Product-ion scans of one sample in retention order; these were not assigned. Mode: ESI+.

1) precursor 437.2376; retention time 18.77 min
1. 437.2323/100
2. 435.4127/18
3. 435.2657/18
4. 434.2490/23
5. 434.2199/16
6. 421.3565/16
7. 390.2097/21
8. 377.2390/16
9. 372.1465/13
10. 371.1633/32
11. 369.1905/37
12. 368.2666/17
13. 357.3596/25
14. 342.6675/16
15. 312.2423/16
16. 302.2233/22
17. 301.9742/18
18. 301.2119/29
19. 278.7938/26
20. 263.2319/17
21. 225.7736/18
22. 184.8963/25
23. 177.1276/21
24. 162.9904/17
25. 126.0427/19

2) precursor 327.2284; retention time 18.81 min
1. 327.2259/100
2. 325.3755/4
3. 325.3037/6
4. 325.2229/4
5. 325.1757/4
6. 309.1299/4
7. 285.2776/5
8. 279.9709/5
9. 279.8677/4
10. 261.1250/7
11. 259.9415/4
12. 240.2018/6
13. 239.1511/5
14. 237.1117/4
15. 235.8904/4
16. 228.0817/4
17. 219.0650/4
18. 171.1497/5
19. 169.1946/4
20. 158.9624/4
21. 119.0087/5
22. 90.9714/4

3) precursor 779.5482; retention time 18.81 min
1. 779.5450/100
2. 777.6517/8
3. 777.5790/11
4. 777.2453/10
5. 775.6112/7
6. 740.7507/10
7. 648.6169/7
8. 647.0661/7
9. 642.1551/7
10. 630.4773/7
11. 623.5698/8
12. 573.8511/6
13. 566.8895/7
14. 521.8505/8
15. 489.4298/12
16. 452.9514/11
17. 439.9028/8
18. 437.2894/7
19. 430.5068/7
20. 399.2046/8
21. 369.2787/7
22. 369.1907/9
23. 363.1807/7
24. 362.9234/7
25. 361.3056/8
26. 359.2618/9
27. 351.1744/9
28. 327.2228/13
29. 319.1195/7
30. 301.0439/7
31. 300.9717/7
32. 245.2187/7
33. 189.0205/8
34. 158.9649/7

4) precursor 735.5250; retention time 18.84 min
1. 735.5214/100
2. 733.5652/10
3. 733.1589/8
4. 732.6417/7
5. 731.7210/13
6. 730.9295/6
7. 719.2462/7
8. 718.6271/7
9. 715.6994/8
10. 702.2880/8
11. 672.4267/8
12. 667.2036/7
13. 662.3286/8
14. 621.5482/7
15. 603.9111/7
16. 531.1757/6
17. 520.6595/7
18. 463.1943/15
19. 459.2931/6
20. 362.9316/8
21. 353.2809/8
22. 349.2411/6
23. 349.0031/6
24. 332.1924/6
25. 321.2062/7
26. 317.1951/7
27. 305.8769/8
28. 295.1470/6
29. 294.9488/6
30. 279.1887/6
31. 173.9601/7
32. 149.1294/8
33. 146.1164/7
34. 130.0783/7
35. 94.0745/7
36. 54.9326/7

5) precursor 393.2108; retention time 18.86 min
1. 393.2074/100
2. 391.2459/4
3. 380.9236/6
4. 328.2191/15
5. 327.2247/38
6. 319.1837/5
7. 309.7462/5
8. 305.2406/5
9. 296.9830/5
10. 289.1533/5
11. 237.8111/5
12. 197.2182/6
13. 193.9310/5
14. 179.0769/5
15. 171.0612/6
16. 167.1248/5
17. 153.9019/5
18. 149.1803/5
19. 144.1313/6
20. 110.8465/8

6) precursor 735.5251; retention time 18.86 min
1. 735.5219/100
2. 733.9873/6
3. 733.5347/11
4. 733.3323/6
5. 732.5132/9
6. 731.7432/5
7. 731.5817/6
8. 714.7225/6
9. 672.4430/5
10. 671.5504/6
11. 661.2490/6
12. 531.1992/6
13. 474.1707/5
14. 463.1970/11
15. 457.2272/7
16. 451.2903/7
17. 447.3439/6
18. 442.2773/6
19. 441.2972/6
20. 406.3185/7
21. 388.2811/5
22. 373.2288/7
23. 370.2701/6
24. 369.2597/6
25. 362.9420/9
26. 329.2284/6
27. 328.2361/8
28. 327.2270/20
29. 316.2144/6
30. 314.3379/6
31. 273.2614/6
32. 261.1303/7
33. 253.2530/6
34. 226.9519/9
35. 215.0917/7
36. 173.0689/5

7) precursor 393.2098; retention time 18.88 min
1. 393.2070/100
2. 391.3124/6
3. 391.2324/4
4. 391.2049/3
5. 391.1655/4
6. 373.3907/4
7. 373.3484/4
8. 371.2285/6
9. 365.0840/4
10. 337.1851/4
11. 335.1743/4
12. 333.2304/4
13. 331.1818/3
14. 328.2307/11
15. 328.1247/3
16. 328.0237/4
17. 327.2300/36
18. 321.7636/5
19. 320.0914/4
20. 309.7010/4
21. 298.3122/4
22. 296.7055/3
23. 290.9060/3
24. 255.1795/4
25. 239.2345/5
26. 231.8366/4
27. 226.9563/6
28. 172.1565/5
29. 158.9652/5

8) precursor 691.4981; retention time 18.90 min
1. 691.4964/100
2. 688.5256/4
3. 673.6268/2
4. 657.9023/2
5. 648.8923/3
6. 602.5346/3
7. 598.2966/3
8. 593.7437/2
9. 583.4442/2
10. 574.2789/2
11. 561.8035/3
12. 553.8920/3
13. 551.4822/2
14. 545.4693/3
15. 540.3311/3
16. 486.9156/3
17. 485.7701/3
18. 473.1753/3
19. 471.3241/3
20. 455.3702/3
21. 441.2073/3
22. 431.9338/3
23. 430.9251/3
24. 411.7091/2
25. 385.1664/3
26. 336.1045/3
27. 303.8969/4
28. 286.1395/3
29. 277.1706/3
30. 276.1318/3
31. 265.9681/2
32. 236.9683/2
33. 214.9608/2
34. 173.0797/3
35. 172.1253/3
36. 159.0732/3

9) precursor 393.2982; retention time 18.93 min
1. 393.2970/100
2. 391.2755/5
3. 391.2409/3
4. 391.1926/6
5. 390.3161/4
6. 381.6939/3
7. 374.9734/4
8. 373.3065/3
9. 356.2324/4
10. 354.9075/4
11. 346.9215/3
12. 343.1653/3
13. 328.2370/4
14. 327.2262/8
15. 325.2112/3
16. 322.2604/3
17. 309.8065/4
18. 297.1758/4
19. 291.8576/3
20. 281.2519/4
21. 277.1879/5
22. 240.2857/3
23. 239.3025/5
24. 235.2679/3
25. 226.9565/4
26. 209.1844/4
27. 196.0938/4
28. 173.0824/4
29. 151.1468/4
30. 149.0242/4
31. 146.1217/3
32. 123.9378/4
33. 45.9082/5

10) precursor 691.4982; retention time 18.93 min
1. 691.4953/100
2. 689.5737/3
3. 689.4352/4
4. 687.4586/3
5. 685.0706/3
6. 673.6114/5
7. 657.3613/3
8. 642.2425/3
9. 641.1686/3
10. 637.9120/3
11. 628.9107/3
12. 553.2551/3
13. 481.4763/3
14. 477.1842/3
15. 476.1630/3
16. 469.9641/3
17. 469.9314/3
18. 430.9169/4
19. 402.9604/3
20. 397.2396/3
21. 385.2360/5
22. 371.1676/4
23. 321.2463/3
24. 320.8792/4
25. 315.1507/3
26. 300.9170/3
27. 263.2353/3
28. 226.9469/5
29. 217.1022/6
30. 197.9700/3
31. 189.1223/3
32. 174.9359/3
33. 158.9637/4
34. 136.8940/3
35. 129.9811/3
36. 101.0487/4

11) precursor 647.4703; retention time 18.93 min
1. 647.4688/100
2. 645.6112/5
3. 644.3930/4
4. 638.5255/4
5. 631.5908/4
6. 629.5547/4
7. 619.9832/4
8. 614.3663/6
9. 603.4241/4
10. 595.7241/5
11. 582.9444/5
12. 575.1093/5
13. 565.8679/4
14. 545.9994/5
15. 511.8250/4
16. 480.9655/6
17. 455.2726/5
18. 451.1837/4
19. 430.9227/7
20. 392.2058/4
21. 378.0243/4
22. 375.9376/4
23. 323.1507/5
24. 308.9523/5
25. 278.1463/5
26. 265.9706/4
27. 255.1384/5
28. 239.9650/4
29. 227.9627/5
30. 226.9468/5
31. 217.1042/8
32. 215.1009/4
33. 211.1002/5
34. 175.9535/5
35. 158.9660/6
36. 129.9857/4

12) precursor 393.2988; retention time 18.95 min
1. 393.2964/100
2. 391.2880/2
3. 391.1986/2
4. 379.3025/2
5. 376.3391/3
6. 373.2643/2
7. 370.3170/3
8. 367.2516/2
9. 355.6955/2
10. 353.9784/2
11. 349.8192/2
12. 341.8026/2
13. 337.9133/2
14. 329.2473/2
15. 327.2197/3
16. 327.1020/2
17. 299.2725/2
18. 295.8906/3
19. 293.2126/3
20. 275.8277/2
21. 275.2958/3
22. 269.7007/2
23. 261.2596/2
24. 259.0894/2
25. 252.8262/2
26. 172.1306/2
27. 165.8053/2
28. 165.0067/2
29. 140.9712/3
30. 107.9780/2

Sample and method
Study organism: Microbial and fungal isolates from lichen
Acquired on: maXis
Material: agar culture extract
Project: Lichen isolates
